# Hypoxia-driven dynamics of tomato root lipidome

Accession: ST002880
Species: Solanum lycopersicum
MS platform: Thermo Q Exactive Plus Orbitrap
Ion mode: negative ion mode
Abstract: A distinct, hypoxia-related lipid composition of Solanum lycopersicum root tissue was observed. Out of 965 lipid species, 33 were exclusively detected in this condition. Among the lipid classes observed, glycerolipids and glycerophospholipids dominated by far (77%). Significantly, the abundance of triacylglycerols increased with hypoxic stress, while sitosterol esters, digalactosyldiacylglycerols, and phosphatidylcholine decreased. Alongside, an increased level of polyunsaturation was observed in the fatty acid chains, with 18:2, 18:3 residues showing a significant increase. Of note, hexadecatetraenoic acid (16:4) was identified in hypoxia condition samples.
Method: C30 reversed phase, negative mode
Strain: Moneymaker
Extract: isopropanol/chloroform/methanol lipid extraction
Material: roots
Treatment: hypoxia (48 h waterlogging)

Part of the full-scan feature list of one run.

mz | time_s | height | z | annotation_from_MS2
269.0436 | 57 | 6.6e7 | 1 |
219.0143 | 57 | 1.4e7 | 1 |
407.1564 | 57 | 1.4e6 | 1 | C17H27O11-
142.9975 | 57 | 1.4e6 | - |
365.1092 | 57 | 1.2e6 | - |
196.9464 | 57 | 8.7e5 | - |
157.0497 | 57 | 6.2e5 | - |
279.0723 | 59 | 5.2e7 | 1 |
233.0665 | 59 | 1.1e7 | 1 |
128.9584 | 59 | 7.2e6 | - |
208.9854 | 59 | 6.1e6 | 1 |
173.0083 | 59 | 2.9e6 | 1 |
491.1410 | 59 | 1.3e6 | - | Gaultherin, C19H26O12 [M+HCOO]-
449.1457 | 59 | 1.2e6 | 1 | C22H25O10-
281.0457 | 59 | 1.1e6 | 1 |
111.0074 | 59 | 1.0e6 | - |
323.0987 | 59 | 1.0e6 | - |
249.0616 | 59 | 1.0e6 | - |
145.0496 | 59 | 8.2e5 | - |
134.0460 | 59 | 8.2e5 | - |
403.1401 | 59 | 8.0e5 | - |
321.1460 | 59 | 6.4e5 | - |
181.0499 | 59 | 6.2e5 | - |
347.0599 | 61 | 4.0e6 | 1 |
137.0233 | 61 | 3.6e6 | 1 |
173.0811 | 61 | 3.0e6 | 1 |
187.0969 | 61 | 2.9e6 | - |
129.0545 | 61 | 1.4e6 | - |
159.0653 | 61 | 1.2e6 | - |
163.0239 | 61 | 1.1e6 | - |
312.1245 | 61 | 1.1e6 | 1 |
171.0655 | 61 | 9.4e5 | - |
199.0971 | 61 | 8.9e5 | - |
282.1137 | 61 | 8.1e5 | - |
117.0544 | 61 | 7.3e5 | - |
151.0390 | 61 | 7.3e5 | - |
551.2346 | 61 | 7.1e5 | - |
394.1871 | 61 | 7.1e5 | 1 |
203.1284 | 61 | 6.9e5 | - |
149.0234 | 61 | 6.5e5 | - |
147.0653 | 61 | 6.2e5 | - |
121.0282 | 62 | 1.7e7 | 1 |
315.1276 | 62 | 7.4e6 | 1 |
429.1688 | 62 | 6.4e6 | 1 |
185.0813 | 62 | 4.8e6 | 1 |
211.0972 | 62 | 2.6e6 | 1 |
171.1019 | 62 | 2.2e6 | 1 |
145.0860 | 62 | 1.8e6 | - |
481.2296 | 62 | 1.6e6 | 1 | C21H37O12-
201.1127 | 62 | 1.5e6 | - |
236.0927 | 62 | 1.5e6 | - |
131.0702 | 62 | 1.2e6 | - |
144.0444 | 62 | 1.1e6 | - |
320.2234 | 62 | 9.7e5 | - |
215.1285 | 62 | 9.5e5 | - |
219.1751 | 62 | 8.3e5 | - |
255.1239 | 62 | 8.3e5 | - | C13H19O5-
242.1761 | 62 | 8.0e5 | - |
197.0814 | 62 | 6.1e5 | - |
241.0870 | 64 | 3.5e6 | 1 |
483.2453 | 64 | 1.9e6 | 1 |
169.0862 | 64 | 1.6e6 | 1 |
159.1017 | 64 | 1.5e6 | - |
138.0185 | 64 | 1.2e6 | - |
297.1709 | 64 | 8.5e5 | 1 | C16H25O5-
327.2180 | 64 | 8.3e5 | - |
221.0816 | 65 | 5.1e6 | 1 |
115.0751 | 65 | 2.7e6 | 1 |
173.1175 | 65 | 2.4e6 | 1 |
317.1608 | 65 | 2.1e6 | 1 |
329.2337 | 65 | 1.7e6 | 1 |
325.2023 | 65 | 1.5e6 | 1 | C18H29O5-
241.1445 | 65 | 1.4e6 | 1 |
711.3607 | 65 | 8.6e5 | - |
439.1975 | 67 | 1.5e7 | 1 |
175.0240 | 67 | 1.3e7 | 1 |
507.1848 | 67 | 1.0e7 | 1 |
239.0714 | 67 | 1.3e6 | 1 |
287.1503 | 67 | 1.1e6 | 1 |
227.1287 | 67 | 9.6e5 | 1 | C12H19O4-
709.3269 | 67 | 8.7e5 | - |
174.0400 | 67 | 7.0e5 | - |
199.0759 | 67 | 6.8e5 | - |
223.1337 | 68 | 1.8e7 | 1 | C13H19O3-
553.1751 | 68 | 4.8e6 | 1 |
253.1446 | 68 | 1.4e6 | 1 | C14H21O4-
193.0864 | 68 | 1.0e6 | - |
421.2083 | 68 | 7.0e5 | - |
293.1762 | 70 | 6.8e7 | 1 | C17H25O4-
407.1690 | 70 | 3.4e6 | 1 |
236.1053 | 70 | 3.0e6 | 1 |
587.3594 | 70 | 2.6e6 | 1 |
339.1815 | 70 | 2.6e6 | 1 |
309.1710 | 70 | 2.5e6 | 1 |
687.3755 | 70 | 2.4e6 | 1 |
187.1333 | 70 | 2.1e6 | 1 |
221.1543 | 70 | 1.9e6 | 1 |
220.1463 | 70 | 1.1e6 | - |
393.1922 | 70 | 1.1e6 | - |
561.3438 | 70 | 1.0e6 | 1 |
269.1397 | 70 | 9.6e5 | 1 |
141.0910 | 70 | 7.6e5 | - |
345.1559 | 70 | 6.7e5 | 1 |
329.1610 | 72 | 5.5e6 | 1 |
311.2231 | 72 | 2.2e6 | 1 | C18H31O4-
387.2868 | 72 | 1.5e6 | 1 |
309.2075 | 72 | 1.3e6 | 1 |
223.1701 | 72 | 1.1e6 | 1 |
313.1660 | 72 | 9.5e5 | 1 |
329.1526 | 72 | 8.8e5 | - |
453.1590 | 72 | 8.1e5 | 1 |
438.0990 | 72 | 6.9e5 | 1 |
393.1018 | 72 | 6.7e5 | - |
251.1653 | 72 | 6.5e5 | - |
265.1481 | 73 | 4.3e7 | 1 |
116.9058 | 73 | 1.6e7 | 1 |
239.1288 | 73 | 1.0e7 | 1 |
120.8999 | 73 | 5.9e6 | - |
136.8905 | 73 | 1.1e6 | - |
297.1532 | 73 | 1.0e6 | 1 |
195.1384 | 73 | 9.0e5 | - |
170.8324 | 73 | 6.8e5 | - |
122.8970 | 73 | 6.1e5 | - |
134.8935 | 75 | 3.6e6 | - |
179.1069 | 76 | 4.2e7 | 1 |
225.1130 | 76 | 2.6e6 | 1 |
174.9553 | 76 | 1.1e6 | - |
359.2231 | 76 | 6.6e5 | 1 | C22H31O4-
267.1604 | 78 | 1.5e7 | 1 | C15H23O4-
100.9322 | 78 | 3.2e6 | - |
132.9223 | 83 | 4.6e6 | - |
440.1928 | 83 | 3.9e6 | 1 | C21H30NO9-
508.1801 | 83 | 2.4e6 | 1 |
394.1872 | 83 | 2.3e6 | 1 | C20H28NO7-
554.1701 | 83 | 8.9e5 | 1 |
555.1540 | 83 | 6.5e5 | 1 |
116.9196 | 86 | 1.8e6 | - |
194.9237 | 86 | 1.2e6 | - |
309.1745 | 88 | 1.1e6 | 1 |
509.1641 | 88 | 7.7e5 | - |
359.2079 | 91 | 1.7e6 | 1 |
142.9279 | 91 | 8.4e5 | - |
237.1495 | 91 | 7.1e5 | 1 |
192.9282 | 92 | 2.9e6 | - |
113.9249 | 92 | 1.1e6 | - |
257.0488 | 92 | 8.0e5 | 1 |
117.9178 | 97 | 6.8e5 | - |
353.2006 | 100 | 6.6e5 | 1 |
193.9261 | 102 | 4.8e6 | - |
159.9747 | 102 | 2.1e6 | 1 |
441.1769 | 102 | 1.3e6 | 1 |
156.9801 | 102 | 8.7e5 | 1 |
117.9350 | 102 | 7.9e5 | - |
158.9745 | 104 | 1.8e7 | 1 |
117.9274 | 104 | 1.4e6 | - |
113.9249 | 104 | 1.3e6 | - |
114.9328 | 104 | 6.4e5 | - |
116.9272 | 108 | 1.2e7 | - |
149.9359 | 108 | 1.4e6 | - |
117.9350 | 108 | 9.2e5 | - |
117.9178 | 108 | 7.3e5 | - |
115.9194 | 110 | 2.7e7 | - |
144.9224 | 110 | 1.9e7 | - |
132.9223 | 110 | 8.3e6 | - |
100.9322 | 110 | 6.2e6 | - |
116.9196 | 110 | 3.1e6 | - |
233.1545 | 110 | 3.1e6 | 1 |
145.9226 | 110 | 2.2e6 | 1 |
113.9249 | 110 | 1.3e6 | - |
133.9224 | 110 | 9.5e5 | - |
142.9279 | 110 | 9.0e5 | - |
101.9324 | 110 | 7.5e5 | 1 |
293.1796 | 112 | 5.2e6 | 1 | Myristyl sulfate, C14H30O4S [M-H]-
187.0969 | 113 | 2.6e6 | 1 |
117.0180 | 113 | 1.8e6 | - |
131.0338 | 113 | 1.5e6 | - |
173.0811 | 113 | 1.5e6 | - |
145.0495 | 113 | 1.3e6 | 1 |
159.0653 | 113 | 9.8e5 | - |
137.0233 | 113 | 9.0e5 | - |
197.8074 | 113 | 8.4e5 | - |
195.8103 | 113 | 7.1e5 | - |
117.9178 | 116 | 6.9e5 | - |
189.9205 | 126 | 2.2e6 | - |
145.9302 | 126 | 1.1e6 | - |
205.8392 | 126 | 6.8e5 | - |
207.8363 | 126 | 6.4e5 | - |
117.9350 | 126 | 6.4e5 | - |
100.9246 | 126 | 6.2e5 | - |
564.3309 | 137 | 1.8e6 | 1 | LPC 18:2, C26H50NO7P [M+HCOO]-
325.1846 | 137 | 8.7e5 | 1 |
113.9249 | 139 | 1.0e6 | - |
117.9350 | 139 | 7.2e5 | - |
116.9196 | 140 | 2.4e6 | - |
173.9254 | 140 | 9.0e5 | - |
476.2784 | 142 | 2.2e6 | 1 | LPE 18:2, C23H44NO7P [M-H]-
142.9279 | 155 | 7.5e5 | - |
374.3278 | 163 | 1.3e6 | 1 |
117.9350 | 168 | 7.2e5 | - |
113.9250 | 179 | 9.1e5 | - |
142.9280 | 182 | 7.9e5 | - |
540.3311 | 185 | 3.7e6 | 1 |
452.2788 | 193 | 3.6e6 | 1 |
113.9250 | 198 | 1.0e6 | - |
134.8938 | 199 | 7.6e5 | - |
573.3908 | 201 | 3.0e6 | 1 |
117.9351 | 207 | 8.1e5 | - |
134.8935 | 209 | 2.3e6 | - |
113.9250 | 209 | 1.0e6 | - |
197.8074 | 209 | 8.3e5 | - |
136.8905 | 209 | 6.8e5 | - |
195.8103 | 209 | 6.6e5 | - |
485.3383 | 210 | 5.6e6 | 1 |
132.9223 | 212 | 6.5e6 | - |
100.9323 | 212 | 4.6e6 | - |
116.9197 | 212 | 2.4e6 | - |
142.9280 | 212 | 8.3e5 | - |
321.2109 | 212 | 6.9e5 | 1 |
219.1752 | 218 | 2.5e7 | 1 |
265.1813 | 218 | 8.9e5 | 1 | C16H25O3-
554.3468 | 220 | 9.4e5 | 1 |
466.2943 | 233 | 9.0e5 | 1 |
132.9223 | 240 | 6.4e6 | - |
113.9250 | 240 | 9.9e5 | - |
117.9351 | 240 | 7.7e5 | - |
132.9223 | 248 | 6.1e6 | - |
422.1408 | 260 | 1.1e6 | 1 |
271.2283 | 263 | 8.3e5 | 1 | C16H31O3-
117.9351 | 266 | 8.6e5 | - |
142.9279 | 269 | 8.0e5 | - |
113.9250 | 282 | 9.9e5 | - |
117.9350 | 285 | 8.3e5 | - |
117.9350 | 296 | 8.4e5 | - |
113.9249 | 297 | 9.7e5 | - |
100.9322 | 299 | 4.3e6 | - |
117.9350 | 308 | 9.0e5 | - |
142.9279 | 314 | 7.9e5 | - |
132.9223 | 316 | 6.8e6 | 1 |
100.9322 | 316 | 4.9e6 | - |
113.9249 | 316 | 9.8e5 | - |
117.9350 | 316 | 9.5e5 | - |
116.9196 | 317 | 2.4e6 | - |
100.9322 | 323 | 4.6e6 | - |
116.9197 | 330 | 2.4e6 | - |
134.8935 | 330 | 2.0e6 | - |
258.9009 | 331 | 1.8e6 | - |
156.9801 | 331 | 1.2e6 | - |
158.9745 | 333 | 2.4e7 | 1 |
100.9322 | 333 | 4.7e6 | - |
159.9747 | 333 | 2.6e6 | 1 |
424.1563 | 334 | 1.8e6 | 1 |
379.1585 | 334 | 1.4e6 | 1 |
100.9322 | 341 | 4.6e6 | - |
113.9250 | 341 | 1.0e6 | - |
116.9196 | 348 | 2.5e6 | - |
133.9224 | 348 | 7.8e5 | - |
142.9279 | 350 | 7.6e5 | - |
117.9350 | 351 | 1.1e6 | - |
116.9197 | 355 | 2.0e6 | - |
117.9350 | 356 | 9.0e5 | - |
118.9229 | 369 | 1.1e6 | - |
212.9104 | 371 | 1.8e6 | - |
142.9279 | 371 | 7.6e5 | - |
117.9350 | 372 | 9.5e5 | - |
200.8583 | 372 | 9.1e5 | - |
117.9178 | 375 | 6.1e5 | - |
117.9274 | 378 | 1.2e6 | - |
117.9350 | 378 | 9.9e5 | - |
199.8505 | 378 | 7.9e5 | - |
116.9197 | 382 | 2.2e6 | - |
113.9249 | 382 | 9.7e5 | - |
142.9279 | 382 | 8.2e5 | - |
303.8987 | 387 | 8.1e5 | 1 |
113.9249 | 389 | 9.0e5 | - |
113.9249 | 403 | 8.2e5 | - |
117.9350 | 404 | 9.0e5 | - |
158.9745 | 409 | 2.7e7 | 1 |
159.9747 | 409 | 3.0e6 | 1 |
355.1585 | 409 | 2.6e6 | 1 |
400.1561 | 409 | 2.3e6 | 1 |
156.9801 | 409 | 1.3e6 | 1 |
339.2331 | 409 | 6.4e5 | 1 |
113.9249 | 411 | 8.8e5 | - |
117.9350 | 417 | 9.6e5 | - |
426.1720 | 425 | 1.1e6 | 1 |
381.1742 | 427 | 7.0e5 | 1 |
142.9279 | 439 | 6.9e5 | 1 |
116.9197 | 446 | 2.1e6 | - |
100.9322 | 447 | 4.7e6 | - |
117.9350 | 447 | 1.1e6 | - |
113.9249 | 447 | 9.1e5 | - |
112.9843 | 449 | 2.2e7 | - |
116.9196 | 458 | 2.2e6 | - |
117.9350 | 469 | 1.1e6 | - |
116.9196 | 487 | 2.1e6 | - |
100.9322 | 488 | 4.7e6 | - |
142.9279 | 490 | 7.2e5 | - |
113.9249 | 491 | 1.0e6 | - |
117.9350 | 494 | 1.1e6 | - |
100.9322 | 496 | 4.4e6 | - |
118.9238 | 501 | 8.3e5 | - |
792.4828 | 502 | 6.6e5 | 1 | PC 34:7, C42H70NO8P [M+HCOO]-
118.9229 | 505 | 9.2e5 | - |
116.9197 | 509 | 1.9e6 | - |
113.9249 | 509 | 8.3e5 | - |
142.9279 | 509 | 6.4e5 | - |
118.9243 | 512 | 9.3e5 | - |
669.4590 | 520 | 8.7e5 | 1 |
117.9350 | 534 | 1.0e6 | - |
142.9279 | 534 | 6.5e5 | - |
100.9322 | 536 | 4.1e6 | - |
113.9249 | 536 | 8.5e5 | - |
116.9196 | 537 | 2.0e6 | - |
428.1873 | 537 | 1.2e6 | - |
117.9274 | 537 | 1.2e6 | - |
134.8935 | 537 | 1.1e6 | - |
383.1898 | 537 | 9.5e5 | 1 |
116.9198 | 554 | 1.3e6 | - |
853.4880 | 559 | 6.1e5 | 1 |
794.4984 | 562 | 1.8e6 | 1 | PC 34:6, C42H72NO8P [M+HCOO]-
536.3723 | 565 | 3.3e6 | 1 |
736.4929 | 565 | 1.5e6 | 1 | C41H72NO8P [M-H]-
117.9350 | 567 | 8.9e5 | - |
789.4801 | 567 | 8.8e5 | 1 |
100.9322 | 568 | 3.0e6 | - |
409.3114 | 570 | 5.5e6 | 1 |
116.9196 | 581 | 1.7e6 | - |
706.4459 | 581 | 1.2e6 | 1 | PE 34:6, C39H66NO8P [M-H]-
117.9350 | 581 | 9.7e5 | - |
113.9249 | 595 | 8.1e5 | - |
791.4957 | 598 | 1.1e6 | 1 |
100.9322 | 601 | 3.6e6 | - |
116.9196 | 601 | 1.8e6 | - |
822.5296 | 615 | 7.2e6 | 1 | PC 36:6, C44H76NO8P [M+HCOO]-
855.5034 | 618 | 1.7e6 | 1 | PI 36:5, C45H77O13P [M-H]-
981.5797 | 620 | 3.9e6 | 1 |
100.9322 | 620 | 3.3e6 | - |
116.9196 | 621 | 1.5e6 | - |
738.5086 | 625 | 3.7e6 | 1 | C41H74NO8P [M-H]-
134.8935 | 625 | 6.5e5 | - |
550.3882 | 626 | 1.1e6 | 1 | LPE 23:0, C28H58NO7P [M-H]-
734.4772 | 637 | 6.0e6 | 1 | C41H70NO8P [M-H]-
355.3221 | 637 | 2.3e6 | 1 |
132.9223 | 642 | 5.3e6 | - |
100.9322 | 644 | 3.7e6 | - |
258.9009 | 644 | 9.0e5 | - |
118.9229 | 644 | 7.2e5 | - |
116.9196 | 646 | 1.9e6 | - |
212.9104 | 646 | 1.3e6 | - |
117.9350 | 646 | 1.0e6 | - |
767.4875 | 646 | 6.6e5 | 1 | PG 36:5, C42H73O10P [M-H]-
764.4877 | 647 | 7.4e5 | 1 |
112.9842 | 658 | 2.5e7 | 1 |
798.5297 | 658 | 1.1e6 | 1 |
116.9196 | 665 | 1.7e6 | - |
117.9350 | 668 | 9.6e5 | - |
786.5297 | 680 | 9.8e5 | - |
824.5452 | 682 | 1.9e7 | 1 | PC 36:5, C44H78NO8P [M+HCOO]-
831.5032 | 684 | 7.5e6 | 1 | PI 34:3, C43H77O13P [M-H]-
857.5188 | 684 | 1.7e6 | 1 |
877.2159 | 686 | 8.2e5 | 1 |
819.5277 | 687 | 4.6e6 | 1 |
983.5952 | 688 | 1.3e6 | 1 |
117.9350 | 691 | 6.4e5 | - |
564.4036 | 692 | 1.7e6 | 1 |
693.4504 | 692 | 1.5e6 | 1 |
808.5140 | 694 | 1.4e6 | 1 |
117.9350 | 696 | 6.9e5 | - |
132.9222 | 697 | 3.4e6 | - |
786.5296 | 697 | 1.0e6 | 1 |
369.3376 | 705 | 6.6e5 | 1 |
698.4772 | 710 | 6.5e5 | 1 | PE 33:3, C38H70NO8P [M-H]-
736.4928 | 711 | 2.1e7 | 1 | PE 36:5, C41H72NO8P [M-H]-
743.4874 | 715 | 3.0e6 | 1 | PG 34:3, C40H73O10P [M-H]-
766.5030 | 716 | 9.8e5 | 1 |
339.2331 | 716 | 9.5e5 | 1 |
100.9322 | 719 | 2.7e6 | - |
117.9350 | 719 | 7.7e5 | - |
845.5188 | 725 | 2.4e6 | 1 | PI 35:3, C44H79O13P [M-H]-
758.5427 | 727 | 2.4e7 | 1 | C41H76NO11-
872.5200 | 727 | 3.2e6 | 1 |
826.5303 | 727 | 1.4e6 | 1 |
712.5350 | 727 | 1.4e6 | 1 |
158.9745 | 730 | 1.8e7 | 1 |
159.9746 | 730 | 2.0e6 | 1 |
156.9800 | 730 | 8.8e5 | 1 |
100.9322 | 732 | 3.4e6 | - |
116.9196 | 732 | 1.5e6 | 1 |
145.9225 | 733 | 1.1e6 | 1 |
112.9842 | 737 | 2.5e7 | 1 |
115.9194 | 737 | 1.4e7 | - |
144.9223 | 737 | 8.6e6 | 1 |
116.9272 | 737 | 7.8e6 | - |
132.9222 | 737 | 4.7e6 | - |
212.9104 | 737 | 1.0e6 | - |
117.9273 | 737 | 9.3e5 | 1 |
113.9249 | 737 | 7.0e5 | - |
117.9350 | 741 | 9.3e5 | - |
189.9204 | 741 | 7.2e5 | - |
258.9008 | 741 | 6.5e5 | - |
